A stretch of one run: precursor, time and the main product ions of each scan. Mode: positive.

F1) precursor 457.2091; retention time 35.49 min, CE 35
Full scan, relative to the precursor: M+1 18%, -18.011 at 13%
153.9788	8.0
283.1435	8.6
289.0450	48.5
325.0814	28.7
336.2609	18.2
338.9936	9.2
356.4328	10.7
379.0520	11.9
391.9799	23.6
395.0071	7.3
407.4814	8.6
413.2026	50.9
439.1982	100.0
440.0312	9.6

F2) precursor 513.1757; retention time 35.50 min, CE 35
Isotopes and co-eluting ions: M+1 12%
337.1439	2.2
349.2114	24.6
350.1727	60.4
351.1966	16.5
477.2531	4.7
494.4952	8.4
495.1895	100.0

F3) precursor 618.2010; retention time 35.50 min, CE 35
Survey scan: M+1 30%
261.1640	9.4
435.3450	26.5
439.2280	15.8
453.4679	13.2
469.8762	8.8
471.2388	27.5
486.1415	24.1
494.6682	19.2
500.1066	10.9
573.2653	8.8
581.1768	20.0
582.1552	16.5
600.2849	100.0
609.0495	8.5

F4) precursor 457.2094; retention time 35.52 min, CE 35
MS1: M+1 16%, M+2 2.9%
277.1630	22.1
289.0785	45.4
295.1456	93.6
317.0792	14.6
325.1307	11.1
328.3764	33.4
332.0727	24.7
349.2920	17.8
362.2622	17.4
413.2706	61.7
429.8348	11.5
435.1941	34.0
438.3567	28.1
439.1510	100.0

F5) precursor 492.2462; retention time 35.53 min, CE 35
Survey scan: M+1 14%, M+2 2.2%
190.0845	2.4
277.1534	16.0
278.0288	32.3
295.0652	15.5
296.1788	48.0
331.2437	2.4
345.2880	2.0
346.1179	3.3
364.1539	2.1
438.5063	2.9
439.7993	98.5
456.8903	21.4
457.8954	100.0
475.1852	9.8

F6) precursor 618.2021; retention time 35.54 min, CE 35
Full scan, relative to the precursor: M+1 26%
305.3040	17.3
423.0117	17.7
449.6787	20.6
453.1757	33.1
455.6612	30.8
471.3538	70.5
479.6902	13.9
485.8765	47.3
489.2795	13.5
503.1790	17.4
507.1146	15.0
525.3909	24.1
581.4799	36.7
600.1752	100.0

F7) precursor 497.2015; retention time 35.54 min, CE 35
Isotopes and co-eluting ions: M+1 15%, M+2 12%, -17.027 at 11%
317.2040	8.7
335.1843	12.3
461.2053	20.4
479.2869	100.0
480.2942	7.8

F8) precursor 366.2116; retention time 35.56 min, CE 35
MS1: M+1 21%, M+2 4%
133.0071	6.1
148.9434	5.7
186.2394	9.6
204.0938	31.7
292.2881	3.4
294.0376	5.4
312.3472	10.6
319.9628	6.9
330.2955	25.7
338.1672	13.8
348.1846	100.0
348.8037	7.9
357.0637	3.5
359.8889	3.9

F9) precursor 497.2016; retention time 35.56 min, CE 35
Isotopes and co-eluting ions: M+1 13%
317.1982	8.5
335.2059	12.4
461.2345	20.3
479.2770	100.0
480.4055	5.2

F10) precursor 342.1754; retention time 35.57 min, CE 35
162.9290	5.4
179.0571	2.5
279.0825	3.9
297.0740	100.0
323.2026	3.3
324.1693	3.8
324.8397	5.6

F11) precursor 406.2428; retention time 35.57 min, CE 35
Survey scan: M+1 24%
244.0789	22.7
245.1524	50.0
271.2828	32.0
273.1284	30.3
299.1203	27.9
310.9334	30.5
313.9681	30.9
342.2939	27.3
353.1852	21.5
359.8515	64.0
362.2757	25.2
379.0400	59.4
388.3123	74.1
389.2626	100.0

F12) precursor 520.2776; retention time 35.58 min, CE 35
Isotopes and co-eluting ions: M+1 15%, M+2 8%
189.0984	31.2
276.9865	100.0
295.0190	56.5
327.1595	3.7
341.2166	3.1
438.8660	34.8
456.3277	2.0
457.0065	7.3
502.1060	2.2

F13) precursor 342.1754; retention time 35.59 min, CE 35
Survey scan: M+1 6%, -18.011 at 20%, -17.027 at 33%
162.8724	6.3
178.9912	2.8
279.1318	3.3
297.1085	100.0
323.1123	3.8

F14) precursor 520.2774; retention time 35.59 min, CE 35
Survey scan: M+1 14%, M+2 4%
188.9953	32.0
277.0755	100.0
295.1628	62.8
327.2509	2.4
341.2498	2.1
438.2690	6.2
438.9598	33.4
456.3163	3.3
457.0987	7.9

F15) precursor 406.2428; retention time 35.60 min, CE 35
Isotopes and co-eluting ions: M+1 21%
245.2821	63.9
286.1962	31.9
298.2593	61.0
299.2102	59.9
310.9372	41.4
317.8085	45.1
341.0468	33.8
351.1045	56.6
365.1048	32.6
379.2322	100.0
382.6943	40.7
388.2372	47.6
392.0697	32.0
397.3955	47.2

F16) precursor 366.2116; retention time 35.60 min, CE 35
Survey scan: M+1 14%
204.0642	3.7
272.0151	2.0
312.2825	6.8
320.2114	3.9
321.0588	3.2
330.2177	28.8
331.0158	4.9
335.9873	2.9
337.1536	5.6
338.2263	15.0
339.0870	4.2
348.3688	100.0

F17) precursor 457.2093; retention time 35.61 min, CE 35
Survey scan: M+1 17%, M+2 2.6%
277.3346	24.3
278.2672	18.3
290.0985	14.5
293.1723	15.3
296.0912	44.3
311.2538	100.0
325.9835	10.8
329.0098	13.8
343.2077	13.9
370.3660	10.3
406.9339	13.1
439.3902	11.9
440.1423	78.1
449.4401	12.9

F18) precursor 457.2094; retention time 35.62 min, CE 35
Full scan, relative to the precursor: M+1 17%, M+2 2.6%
177.1128	13.0
278.0498	22.8
293.1374	23.4
296.1989	62.7
308.2387	42.2
311.2569	61.9
325.2179	22.4
326.1642	20.2
329.1138	36.7
343.1127	22.9
370.4327	16.5
412.1454	15.1
439.2155	15.0
440.0687	100.0

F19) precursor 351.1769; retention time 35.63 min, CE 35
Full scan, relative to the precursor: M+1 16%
134.9727	2.0
173.0136	6.8
191.1694	100.0
318.2531	6.3
325.0865	2.5
335.1503	30.2
336.0424	19.2

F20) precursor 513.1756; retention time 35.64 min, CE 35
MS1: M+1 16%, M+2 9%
349.2564	4.4
350.2684	3.1
351.1973	16.2
352.2727	6.5
406.9738	2.0
477.3409	3.0
478.3281	4.6
495.2736	89.0
496.1920	100.0
497.2448	2.4

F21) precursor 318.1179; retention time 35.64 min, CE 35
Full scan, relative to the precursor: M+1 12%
157.0739	2.4
261.1173	100.0
277.1256	3.4
301.1231	4.9

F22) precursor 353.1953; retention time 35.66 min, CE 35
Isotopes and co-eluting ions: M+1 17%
173.0970	9.0
191.1560	100.0
318.1615	6.8
335.0911	18.9
335.9907	8.1

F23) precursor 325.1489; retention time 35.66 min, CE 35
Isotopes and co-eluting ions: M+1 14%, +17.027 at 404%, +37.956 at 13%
212.1448	3.9
223.0724	2.1
268.1837	100.0
269.1736	54.4
307.0320	14.3
308.0753	4.8

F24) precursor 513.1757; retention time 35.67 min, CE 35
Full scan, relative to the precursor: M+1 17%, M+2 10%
352.2755	8.4
438.0326	3.1
478.1711	4.5
495.1619	23.3
496.1669	100.0
497.2565	3.8

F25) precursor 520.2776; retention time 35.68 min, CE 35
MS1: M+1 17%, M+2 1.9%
189.0368	22.6
189.9758	23.1
276.9804	49.8
278.0357	100.0
295.0314	29.7
296.1636	66.1
404.2261	2.4
422.1608	2.8
439.1336	11.7
440.0220	42.9
457.7828	13.5
475.2462	2.6
503.2403	3.4

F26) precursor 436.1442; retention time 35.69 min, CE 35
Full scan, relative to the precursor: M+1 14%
187.1180	11.7
272.1379	13.3
274.9828	100.0
281.8316	12.3
304.1780	20.0
305.2104	49.8
345.1647	13.1
347.0665	19.7
391.8073	18.2
406.2939	31.5
408.1415	16.3
417.4314	30.9
418.1834	52.2
418.9134	19.1

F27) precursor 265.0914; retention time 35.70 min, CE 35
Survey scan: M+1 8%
150.9821	9.4
173.1005	8.1
175.0793	9.9
176.9477	11.4
194.7662	12.4
208.0317	8.7
217.2592	11.9
219.1327	10.0
228.8615	98.5
236.1781	9.8
237.2199	46.7
247.1598	100.0
248.0362	9.1
249.0793	8.3

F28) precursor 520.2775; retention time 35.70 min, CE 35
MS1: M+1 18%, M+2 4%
189.0171	23.6
190.0513	24.5
277.0009	50.1
278.0842	100.0
295.1846	40.7
296.1953	53.1
404.0478	2.5
422.1495	2.3
439.0082	12.6
439.8884	41.0
457.1985	4.3
457.9158	10.1
475.1377	3.8

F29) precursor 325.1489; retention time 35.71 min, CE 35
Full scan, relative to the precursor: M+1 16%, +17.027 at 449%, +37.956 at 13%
212.1380	3.5
268.1544	100.0
269.1155	60.7
297.2277	2.0
306.9787	13.7
308.1965	6.6

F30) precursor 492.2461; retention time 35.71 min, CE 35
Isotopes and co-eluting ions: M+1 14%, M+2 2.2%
276.9599	9.1
278.0260	12.4
279.0038	28.1
295.1172	13.6
296.2489	12.3
297.1681	30.7
331.9860	3.7
438.7067	3.5
439.7369	12.4
440.9505	99.9
450.1072	3.2
458.3236	42.8
459.0026	100.0
476.0878	12.0

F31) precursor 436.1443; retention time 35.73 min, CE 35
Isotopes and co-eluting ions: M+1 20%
250.9140	21.0
253.2104	27.6
264.9847	24.0
266.7690	18.6
275.0736	94.2
305.3561	46.5
315.2959	31.3
335.0259	21.0
358.2381	30.9
376.3867	41.1
392.4695	19.8
417.6534	100.0
418.4890	39.3
419.4247	46.5

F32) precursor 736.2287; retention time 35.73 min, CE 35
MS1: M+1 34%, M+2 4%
395.0814	19.7
465.4993	19.7
560.4357	19.7
574.2662	41.0
586.2327	41.9
588.4064	21.8
604.6114	16.3
607.4360	46.5
649.5484	20.6
700.1068	20.9
705.5256	16.8
710.7164	100.0
717.9059	66.2
719.1047	21.1

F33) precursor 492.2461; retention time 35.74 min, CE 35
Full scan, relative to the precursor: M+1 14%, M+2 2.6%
277.1704	4.6
278.1262	4.5
279.0484	29.7
295.0752	9.4
296.2144	9.6
297.1680	35.6
332.2557	2.8
439.2182	7.3
440.1405	9.6
440.8870	81.9
456.8503	5.2
458.1744	25.1
458.8463	100.0
476.0863	12.1

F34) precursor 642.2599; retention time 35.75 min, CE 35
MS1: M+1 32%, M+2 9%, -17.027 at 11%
300.3069	29.0
319.2056	68.0
341.0377	35.6
462.0657	18.5
478.1562	17.8
480.1325	60.3
481.3322	39.0
484.8293	23.7
510.0162	77.0
560.2093	18.0
567.1865	19.7
599.9680	77.5
624.1231	100.0
629.8359	21.9

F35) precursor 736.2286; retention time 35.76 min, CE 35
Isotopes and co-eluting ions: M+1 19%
209.0030	55.8
269.2766	19.1
365.3514	21.7
376.3215	33.3
429.2776	31.8
449.0414	19.9
519.1777	32.0
572.4739	27.5
599.2880	43.7
607.3916	49.9
664.6436	22.4
691.8511	86.3
717.4304	57.5
718.2309	100.0

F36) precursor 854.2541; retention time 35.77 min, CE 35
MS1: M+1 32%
465.5106	10.6
543.4539	9.4
548.4440	6.7
560.0793	10.1
650.1753	12.0
678.2689	10.8
680.2334	7.6
691.2131	11.1
707.1416	28.6
708.3815	7.6
722.0878	22.6
725.1790	100.0
761.0898	12.9
836.2078	36.5

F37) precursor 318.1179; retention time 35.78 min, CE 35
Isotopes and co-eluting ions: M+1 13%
138.9047	11.0
139.9514	11.1
156.0013	2.3
156.9937	7.9
176.0012	2.4
245.1096	3.8
256.9679	5.4
261.1810	100.0
277.2177	4.1
283.2421	2.5
291.1093	4.4
301.1965	41.6
301.9889	10.5

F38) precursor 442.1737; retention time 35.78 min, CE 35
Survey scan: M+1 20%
132.9785	3.3
145.9881	31.9
146.9767	2.9
162.9944	3.5
174.9383	2.6
177.0560	6.8
190.9534	8.6
235.1564	5.9
251.0444	22.2
279.0445	23.8
297.1011	100.0
309.9083	5.9
396.1501	3.0
424.1106	3.2

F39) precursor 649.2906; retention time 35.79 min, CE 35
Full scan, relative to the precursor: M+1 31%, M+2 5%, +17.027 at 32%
440.2924	8.6
473.0844	25.0
481.2010	11.2
486.3469	14.7
487.1774	46.0
488.3802	10.1
497.1469	11.2
506.7070	9.9
543.1034	11.5
559.2094	9.9
572.4697	8.3
605.1523	7.8
630.7667	16.4
631.3712	100.0

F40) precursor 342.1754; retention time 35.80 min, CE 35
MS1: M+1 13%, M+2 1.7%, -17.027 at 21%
179.0935	15.1
181.0578	60.7
202.0743	15.4
241.2124	9.6
243.1582	48.6
289.2353	27.5
297.2624	69.7
298.1257	61.9
299.0853	12.3
301.0042	10.5
324.3645	20.9
325.2418	100.0
326.1887	14.7
333.9879	24.0

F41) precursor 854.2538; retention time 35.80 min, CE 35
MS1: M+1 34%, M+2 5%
438.9432	15.7
560.2543	15.1
632.2985	16.8
650.3677	19.2
669.0917	25.2
698.8073	32.1
707.2154	31.5
722.0941	17.9
725.0501	86.9
752.0474	12.9
779.1216	12.9
792.4343	28.0
818.2426	40.0
836.4356	100.0

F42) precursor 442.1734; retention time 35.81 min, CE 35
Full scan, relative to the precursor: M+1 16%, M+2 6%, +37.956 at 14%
145.9792	28.6
146.9728	4.5
163.1016	2.6
175.0520	4.0
177.0851	5.4
191.0020	8.8
235.0661	4.4
251.0261	20.4
278.9971	23.8
297.1591	100.0
310.0029	6.7
396.1533	3.6
424.0088	5.0

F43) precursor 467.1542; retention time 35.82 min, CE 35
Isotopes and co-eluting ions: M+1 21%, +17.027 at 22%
137.0055	5.8
139.1427	5.7
260.1200	4.4
286.9678	10.8
295.2688	5.9
301.0108	4.8
305.1585	100.0
329.1282	10.1
353.1860	7.0
423.3560	7.9
431.1616	9.3
448.0793	6.1
449.1664	28.6
450.1732	14.2

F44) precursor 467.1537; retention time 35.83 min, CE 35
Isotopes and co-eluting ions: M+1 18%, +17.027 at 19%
235.0231	5.5
261.2280	7.6
275.2732	7.5
286.9903	15.1
301.1890	10.2
305.1147	100.0
320.7637	5.6
338.3395	5.6
377.4422	8.2
392.3139	5.0
423.3302	6.5
431.2856	6.6
449.1609	31.1
449.8850	17.4

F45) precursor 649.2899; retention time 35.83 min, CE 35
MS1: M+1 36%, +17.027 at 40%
274.9687	9.7
311.1689	10.3
428.8848	19.3
473.2553	31.1
486.2605	21.5
487.3120	57.6
510.1121	17.1
517.3427	9.2
564.1548	17.0
584.8637	14.5
605.3342	24.2
612.8586	18.0
631.1306	100.0
632.7192	10.0

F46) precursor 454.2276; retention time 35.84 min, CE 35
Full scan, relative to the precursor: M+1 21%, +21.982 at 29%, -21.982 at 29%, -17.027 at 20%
256.1884	23.6
261.0628	16.6
288.1668	16.3
292.1410	64.2
321.0013	29.0
322.2009	32.1
328.0015	15.2
343.4168	16.9
346.0643	16.2
365.4300	19.2
410.2346	14.3
417.8377	19.4
436.2630	100.0
437.0662	22.5

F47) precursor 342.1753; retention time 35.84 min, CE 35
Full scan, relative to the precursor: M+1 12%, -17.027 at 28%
162.8671	20.5
163.8644	9.9
181.0488	43.0
205.1541	7.7
243.2322	10.3
271.2045	10.7
274.1404	9.6
280.1764	7.6
282.8593	8.3
297.2444	27.0
298.2224	32.3
325.0381	100.0
325.8121	39.7
328.1399	7.9

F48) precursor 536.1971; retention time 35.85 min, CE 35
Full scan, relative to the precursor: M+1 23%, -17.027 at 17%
177.0299	12.8
218.9168	19.4
270.1736	45.3
288.0345	29.8
327.1248	40.8
328.2742	29.9
350.7365	15.6
356.1859	17.9
363.1962	18.5
374.2664	23.2
386.8929	100.0
404.1946	10.7
501.2291	14.9
518.2347	58.8

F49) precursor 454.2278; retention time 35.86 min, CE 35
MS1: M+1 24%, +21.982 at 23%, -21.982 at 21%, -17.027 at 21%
164.9503	17.1
238.1689	13.6
292.0654	75.0
315.1995	13.1
317.2120	14.6
322.2553	25.0
332.9649	21.4
338.8736	13.7
346.3924	16.2
421.2216	20.1
431.1904	22.5
436.3056	100.0
437.1072	55.8
437.8269	23.9

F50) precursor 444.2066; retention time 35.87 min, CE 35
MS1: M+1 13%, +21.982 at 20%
144.9464	5.8
148.0621	9.0
163.0059	7.6
250.9295	9.1
297.1066	22.0
298.2305	4.4
302.9694	5.4
320.3270	28.9
320.9620	76.6
338.3625	28.0
339.0313	100.0
408.4772	10.3
426.2719	36.2
435.1502	6.2

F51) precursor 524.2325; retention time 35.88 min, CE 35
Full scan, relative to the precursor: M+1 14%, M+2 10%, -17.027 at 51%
200.0580	15.2
230.1886	13.9
241.1401	13.1
329.1618	14.5
338.8578	13.5
347.6543	19.3
361.7851	16.4
363.2761	79.2
460.6530	27.6
463.2195	21.9
488.1785	20.6
488.9534	35.9
506.1913	100.0
509.6989	13.5

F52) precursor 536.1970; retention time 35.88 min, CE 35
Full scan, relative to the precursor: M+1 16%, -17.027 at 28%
163.0669	20.7
218.8952	21.8
230.7787	29.5
270.0693	74.2
327.2643	45.9
329.1511	49.2
344.7963	32.4
350.1514	25.1
351.0167	32.0
356.1851	32.7
363.0667	60.0
386.3677	59.3
386.9944	58.1
518.1000	100.0

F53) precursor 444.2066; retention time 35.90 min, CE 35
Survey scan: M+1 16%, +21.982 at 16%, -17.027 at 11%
147.9941	6.5
162.9438	19.8
253.1230	4.8
281.1674	6.5
282.1699	5.3
297.1785	18.5
299.2766	9.7
320.2995	33.5
320.9392	78.9
338.2501	22.7
338.9891	100.0
426.2187	19.1
427.1441	12.7
435.0371	5.9

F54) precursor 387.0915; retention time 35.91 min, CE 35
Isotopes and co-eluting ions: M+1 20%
301.1196	3.7
343.2012	100.0
351.1682	3.2
369.2167	3.7

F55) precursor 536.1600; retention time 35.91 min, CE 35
270.2130	22.0
287.9846	14.2
327.2727	42.2
328.2272	100.0
338.2148	13.5
345.0963	22.1
363.0964	49.5
374.3899	22.0
386.3531	23.1
386.9966	73.9
439.2213	18.0
514.8088	19.4
518.1844	36.2
519.2370	25.1

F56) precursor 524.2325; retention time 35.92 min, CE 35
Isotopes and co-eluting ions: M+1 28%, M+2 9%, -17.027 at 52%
213.0729	11.6
234.0196	28.0
303.8279	20.5
320.7939	36.7
343.3606	13.4
363.3209	100.0
403.3237	19.2
442.3837	9.7
457.9825	25.1
460.0752	19.8
477.9773	29.9
489.0377	32.5
506.6183	81.7
515.3135	18.1

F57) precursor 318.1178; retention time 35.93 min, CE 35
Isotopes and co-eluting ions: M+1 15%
139.0209	66.7
156.0773	12.4
170.2029	6.2
179.9916	5.8
220.2694	7.2
226.2166	21.7
244.0586	50.6
256.1392	8.6
261.1529	11.0
272.0606	24.3
274.2705	6.8
282.1527	11.9
300.2867	100.0
301.1767	11.5

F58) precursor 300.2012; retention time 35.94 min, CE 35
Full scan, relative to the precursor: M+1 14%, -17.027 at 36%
242.2130	2.5
282.1316	7.0
283.1254	100.0
286.0535	54.7

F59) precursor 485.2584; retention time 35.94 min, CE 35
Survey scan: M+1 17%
191.1239	17.2
266.1259	16.0
302.2220	21.0
305.1165	28.8
309.0570	39.0
323.1573	24.4
334.1143	16.0
334.9483	32.5
353.1005	36.6
418.4808	20.8
422.3080	15.4
441.7194	20.7
457.1561	17.5
467.1570	100.0

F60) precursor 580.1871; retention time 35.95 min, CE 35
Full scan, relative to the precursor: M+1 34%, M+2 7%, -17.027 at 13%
229.1099	31.4
231.0417	23.2
247.1947	24.5
248.8824	22.2
302.7764	13.5
315.0153	18.3
333.0948	100.0
351.1631	42.0
368.9741	90.1
389.0707	43.5
404.1854	14.2
406.4744	17.9
407.1378	40.0
424.8051	30.5

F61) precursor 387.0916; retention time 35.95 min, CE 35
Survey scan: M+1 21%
225.1512	2.7
301.1946	8.2
325.1262	2.4
343.1396	100.0
369.2737	9.1

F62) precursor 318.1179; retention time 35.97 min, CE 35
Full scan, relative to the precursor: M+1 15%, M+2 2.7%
138.9444	30.9
155.0673	7.5
156.1661	11.6
226.0085	24.2
244.0250	46.5
256.1899	12.4
258.0732	41.6
261.2550	10.6
272.2013	14.6
274.2475	10.4
290.0331	9.4
300.1604	100.0
301.1075	38.1
303.0292	7.0

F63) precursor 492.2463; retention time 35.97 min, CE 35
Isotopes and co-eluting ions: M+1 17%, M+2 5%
244.3022	14.8
260.1569	9.9
277.0839	55.7
295.0901	69.5
308.0417	14.1
327.1370	17.2
345.1705	42.0
358.2281	11.7
362.9507	40.3
438.4803	14.1
439.1919	56.3
456.3882	62.9
457.0364	100.0
474.2235	76.2

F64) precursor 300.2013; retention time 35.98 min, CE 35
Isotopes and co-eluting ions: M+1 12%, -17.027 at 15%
242.2430	3.4
283.1629	100.0
286.0497	33.9

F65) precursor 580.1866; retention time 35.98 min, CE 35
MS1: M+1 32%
205.1225	10.9
229.1398	38.8
230.9573	24.7
247.1835	18.9
249.0563	17.1
302.9725	11.7
315.1619	13.6
333.1160	100.0
351.0841	42.1
368.3858	24.7
369.0409	80.8
389.0576	42.0
406.9506	44.2
424.9215	21.4

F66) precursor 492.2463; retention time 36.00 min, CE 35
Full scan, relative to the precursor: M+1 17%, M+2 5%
179.0274	6.8
260.0685	11.1
277.0925	39.5
295.2464	43.8
309.1094	7.5
330.2579	7.2
345.2200	25.8
359.3706	7.6
363.1723	40.8
415.2572	6.1
438.8314	86.7
456.9364	100.0
474.0893	86.6
474.9620	11.7

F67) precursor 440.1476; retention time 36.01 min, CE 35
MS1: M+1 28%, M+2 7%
422.1895	100.0
423.2135	9.6

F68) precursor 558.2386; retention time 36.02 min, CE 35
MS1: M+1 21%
209.0053	25.7
342.4050	11.8
343.3414	16.6
360.4354	22.6
361.1161	19.6
378.2830	17.3
378.9288	100.0
395.4594	13.4
396.3342	33.4
425.7964	19.9
473.3619	11.7
522.3161	17.0
539.4195	18.5
540.3146	53.8

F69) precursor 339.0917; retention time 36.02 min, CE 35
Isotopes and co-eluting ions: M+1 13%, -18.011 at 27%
145.0315	4.3
162.9185	3.4
177.1209	33.3
218.9847	10.8
233.8061	6.3
260.9905	9.9
268.0078	3.1
279.1582	7.2
293.0410	8.3
297.0351	4.7
303.2461	7.3
307.2629	5.9
311.3022	6.0
320.9260	100.0

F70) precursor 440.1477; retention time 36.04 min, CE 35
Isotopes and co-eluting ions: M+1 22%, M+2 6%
422.1375	100.0
423.1402	7.8

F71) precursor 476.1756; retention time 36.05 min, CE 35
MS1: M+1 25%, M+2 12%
147.0182	19.2
165.0051	40.9
178.8646	7.0
188.9730	7.4
207.1792	14.6
279.1444	48.2
297.0502	100.0
308.1555	32.1
308.9606	22.5
327.2137	76.8
329.2439	23.4
347.0667	32.8
458.1916	75.7
467.5440	11.3

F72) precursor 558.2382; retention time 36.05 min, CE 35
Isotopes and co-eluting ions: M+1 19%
310.1587	14.4
343.1049	13.8
360.3799	21.4
361.0754	42.6
378.2783	24.0
378.9196	100.0
396.2272	27.9
423.2623	10.5
425.8173	21.9
429.2359	9.0
477.1656	9.2
521.3356	12.7
540.2644	77.4
542.9497	13.5

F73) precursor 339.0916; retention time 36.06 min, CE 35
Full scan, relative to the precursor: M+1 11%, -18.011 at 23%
162.9934	7.4
177.1221	44.2
219.0628	19.3
261.0948	16.4
264.9631	7.4
279.1764	10.3
283.2083	6.9
293.2452	6.2
303.0887	13.6
307.0418	7.4
308.7762	5.4
320.0949	18.8
321.0912	100.0
321.8998	6.4

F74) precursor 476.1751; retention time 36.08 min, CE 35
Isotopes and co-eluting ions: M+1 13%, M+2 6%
147.0546	8.6
165.0471	10.6
189.0667	3.7
207.1480	3.3
260.9683	3.2
278.9864	19.7
297.2204	100.0
308.1504	8.5
308.9995	7.7
326.0557	2.9
326.9424	33.2
329.2906	4.3
347.2133	6.4
458.2891	18.9

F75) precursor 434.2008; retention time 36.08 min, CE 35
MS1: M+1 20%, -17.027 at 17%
167.9400	5.0
255.1908	8.6
271.1113	53.1
272.0709	100.0
283.0305	5.9
304.9814	7.2
372.0404	4.0
391.3296	4.3
392.3978	3.7
398.2481	3.8
403.2914	6.5
415.4510	4.2
416.2435	39.6
417.1606	5.0

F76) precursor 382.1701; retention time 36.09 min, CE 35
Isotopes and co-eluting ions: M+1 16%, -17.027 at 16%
217.1843	27.9
240.1959	18.8
249.2337	22.0
252.0504	28.5
260.1234	24.7
261.0184	25.7
262.0838	22.6
263.2333	19.7
298.2090	29.9
299.0915	21.0
346.8409	79.4
354.2618	21.7
364.2623	100.0
372.8026	18.6

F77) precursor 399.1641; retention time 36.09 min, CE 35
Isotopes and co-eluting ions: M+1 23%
131.0473	17.0
163.0738	70.2
218.9226	7.6
237.0907	100.0
278.8502	7.2
300.0562	5.9
350.0906	12.6
351.2305	14.6
353.2281	8.5
354.3101	5.8
355.1270	10.6
370.2589	10.2
371.2039	5.8
380.9917	21.1

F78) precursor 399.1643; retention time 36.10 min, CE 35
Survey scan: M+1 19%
130.9100	23.5
133.1726	6.1
163.1367	71.9
201.1408	34.7
204.9680	6.3
219.1669	15.7
237.0587	100.0
279.1003	5.9
286.1080	6.7
339.2359	6.6
350.2904	16.4
353.0471	11.9
366.2413	7.3
381.1745	18.8

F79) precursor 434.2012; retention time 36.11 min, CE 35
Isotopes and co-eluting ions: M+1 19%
251.9681	5.8
255.2802	6.5
271.1603	33.1
272.0999	100.0
305.2910	13.6
314.3644	7.3
370.1749	14.3
375.3736	7.0
381.0317	8.7
390.1863	9.1
398.2471	14.8
399.2976	6.6
416.2221	53.6
417.3876	5.8

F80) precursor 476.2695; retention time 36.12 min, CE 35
146.9903	4.5
165.0736	3.6
279.0194	7.3
297.1199	100.0
326.9105	5.2
458.1840	2.7

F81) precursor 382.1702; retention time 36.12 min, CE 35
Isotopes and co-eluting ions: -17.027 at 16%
216.9995	12.8
248.2829	7.9
251.9837	6.2
260.2864	11.7
262.1013	9.1
308.3353	12.0
318.3214	6.2
340.7007	19.8
345.0920	8.2
346.1597	8.8
347.0895	9.2
348.9994	10.1
364.2105	100.0
365.1571	16.1

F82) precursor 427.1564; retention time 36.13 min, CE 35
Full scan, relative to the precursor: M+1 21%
149.8848	3.2
265.1053	4.3
282.0744	5.8
292.0253	2.4
295.1338	100.0
383.2537	4.3
391.3146	2.2
408.2927	5.7
409.2461	8.0

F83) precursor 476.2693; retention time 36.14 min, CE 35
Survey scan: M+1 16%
147.0469	4.0
165.0414	2.9
279.0303	6.3
297.0901	100.0
308.9773	2.4
458.2976	2.1

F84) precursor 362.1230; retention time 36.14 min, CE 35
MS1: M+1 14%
253.0556	33.6
270.1800	3.1
281.1449	5.3
298.3408	15.9
299.0431	20.8
316.1057	100.0
326.0462	2.3
344.1335	30.6
345.1888	11.3

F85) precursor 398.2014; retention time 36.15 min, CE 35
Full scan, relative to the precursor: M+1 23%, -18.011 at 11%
217.2284	15.8
223.9602	27.5
272.0735	14.1
290.2512	32.7
311.1009	19.5
312.2217	16.4
317.2704	19.4
350.4175	33.4
354.3142	17.9
362.2381	60.8
366.2555	37.7
380.1898	100.0
381.3935	59.6
389.8737	70.6

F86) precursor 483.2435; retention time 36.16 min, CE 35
162.9156	10.9
309.0771	22.4
322.7285	10.8
335.1046	15.1
338.9890	15.6
347.3585	7.1
353.1741	22.9
397.1917	100.0
411.4939	9.8
418.9135	11.5
424.4191	9.9
439.1561	8.8
449.3786	10.0
467.2247	42.6

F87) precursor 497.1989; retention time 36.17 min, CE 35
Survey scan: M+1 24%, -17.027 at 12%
317.1323	3.9
326.2054	3.8
333.6725	2.6
334.6510	8.4
335.2826	31.6
419.2580	4.4
437.3291	14.3
453.2055	5.0
455.2081	33.1
460.3222	2.2
461.3523	19.3
478.2326	8.5
479.2784	100.0
480.2841	5.9

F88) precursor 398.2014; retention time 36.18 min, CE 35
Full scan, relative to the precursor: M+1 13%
184.1424	5.5
227.1655	12.3
278.8244	6.5
288.2697	10.9
295.2779	8.8
297.0671	5.0
310.0883	7.0
324.2758	7.5
338.1457	6.3
350.2911	7.0
357.0915	9.9
367.9825	13.4
369.2043	17.9
380.0875	100.0

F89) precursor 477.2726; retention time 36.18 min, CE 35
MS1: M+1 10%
147.0859	2.5
297.1116	49.7
298.1304	100.0
459.2716	2.1

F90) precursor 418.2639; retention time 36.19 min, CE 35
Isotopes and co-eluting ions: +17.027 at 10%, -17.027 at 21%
400.1125	3.0
401.2217	100.0

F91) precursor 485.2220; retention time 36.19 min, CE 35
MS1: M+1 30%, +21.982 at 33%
146.9381	28.5
173.0734	14.1
191.0132	42.2
305.1913	42.5
309.0039	21.7
320.8080	30.7
323.1765	15.8
335.2426	15.4
338.2393	18.3
338.9752	32.9
353.1239	62.9
397.1830	100.0
466.7224	43.0
467.4584	44.1

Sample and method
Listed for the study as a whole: Petroselinum crispum, blank sample
Instrument: LTQ-FT (Thermo Fisher Scientific)
Sample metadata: cultivar: Paramount; tissue: shoot; treatment: greenhouse grown; organism: Petroselinum crispum
Study: LC-MS analysis of parsley
Repository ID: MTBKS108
